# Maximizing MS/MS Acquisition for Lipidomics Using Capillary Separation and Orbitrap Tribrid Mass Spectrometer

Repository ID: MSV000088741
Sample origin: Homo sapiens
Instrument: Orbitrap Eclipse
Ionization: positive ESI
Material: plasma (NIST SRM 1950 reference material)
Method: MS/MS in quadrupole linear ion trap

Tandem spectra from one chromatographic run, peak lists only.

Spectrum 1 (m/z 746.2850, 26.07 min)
strong (>30%): 184.0430 185.0441
medium (5-30%): 186.0571 287.2940
weak (<5%): 86.1111 187.0571 286.2920 606.5150 623.5840 704.5840

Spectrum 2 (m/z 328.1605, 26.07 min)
strong (>30%): 221.0450 224.9930 239.1180
medium (5-30%): 56.9630 71.0190 73.0041 82.9951 91.1110 98.9020 153.9961 227.0271 234.0310 238.2640 252.1380
weak (<5%): 69.0010 85.0720 137.0391 151.9821 215.1020 232.8720 309.9211 311.3380

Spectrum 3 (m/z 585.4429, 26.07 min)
strong (>30%): 69.0621 81.0290 95.0670 97.0631 280.2101 473.3311 529.3961
medium (5-30%): 66.9710 71.0700 78.9990 83.0810 93.0621 96.0981 98.0050 109.0451 110.0520 121.1450 123.1440 135.1230 279.2600 281.2531 417.2701

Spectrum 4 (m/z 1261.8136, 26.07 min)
strong (>30%): 184.0991 262.1650 263.1680 280.2030 611.8141
medium (5-30%): 108.9970 168.1490 242.2201 264.3230 275.1960 378.1910 477.7630 560.7470 630.6421 631.5240 708.4570 770.6910 790.7581 946.9711 1037.9490 1083.1671 1134.9590

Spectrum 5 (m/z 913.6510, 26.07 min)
strong (>30%): 183.9900
medium (5-30%): 86.0891 240.0821 526.3521 554.4970 610.5150 653.5201
weak (<5%): 185.1350 282.9100 286.0510 310.1021 421.0341 517.1931 526.7390 529.3481 555.2040 568.1990 574.3630 730.2010 808.4440 857.6670 867.7410

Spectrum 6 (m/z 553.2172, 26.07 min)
strong (>30%): 356.7250 384.7610 426.7560
medium (5-30%): 221.1110 222.0571 223.1630 225.1150 226.0540 226.9081 238.9991 240.0591 241.1280 241.9490 296.1420 297.1720 323.1700 370.0150 372.1681 405.0960 468.7660 487.2120 489.3390

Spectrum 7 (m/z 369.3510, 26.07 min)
strong (>30%): 73.0601 101.1131 111.0370 129.1201 147.0780 284.9831
medium (5-30%): 54.9300 57.0101 71.0240 91.0810 148.9660 269.0130 299.1310 301.0320 355.0781
weak (<5%): 83.0350 151.0330 167.0350 167.9500 169.0020 358.0170

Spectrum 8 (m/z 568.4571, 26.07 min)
strong (>30%): 184.0110 368.3271 512.3080
medium (5-30%): 104.0540 123.1340 328.2770 400.1080 455.1771 456.2590 511.3321
weak (<5%): 266.2760 311.0760 339.3040 394.4750 398.9450 455.7670 456.6941 497.2760 509.3340 515.5140 532.3970 550.3651

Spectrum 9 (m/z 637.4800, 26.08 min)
strong (>30%): 581.3530
medium (5-30%): 69.0990 81.0560 95.1180 97.1000 109.1230 111.0520 184.1150 311.1950 327.0461 337.1060 525.1721 525.4900 580.9380 619.5630
weak (<5%): 67.0390 69.9240 137.0111 325.0331 393.1340 469.5070 524.3881

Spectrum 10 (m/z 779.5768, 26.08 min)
strong (>30%): 184.0280
medium (5-30%): 86.1090 95.1130 96.0190 147.0420 184.9790 293.3611 387.3640 388.3240 392.2470 392.8571 574.5950 596.4030 596.7280 638.5411 720.2620 720.6410
weak (<5%): 133.0400 145.1700 169.9380 302.3180 595.4080

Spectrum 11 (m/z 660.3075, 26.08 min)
strong (>30%): 314.2750 604.4431
medium (5-30%): 85.0960 183.9960 453.4530 466.7280 493.6641 508.7560 548.2991 603.3790
weak (<5%): 71.0800 81.1010 82.9740 109.0100 409.6960 451.7100 472.4310 520.2260 535.9690 547.3561 617.5660 617.8890

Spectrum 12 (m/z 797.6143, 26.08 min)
strong (>30%): 184.0800
medium (5-30%): 86.0930 185.0430 186.0500
weak (<5%): 125.0291
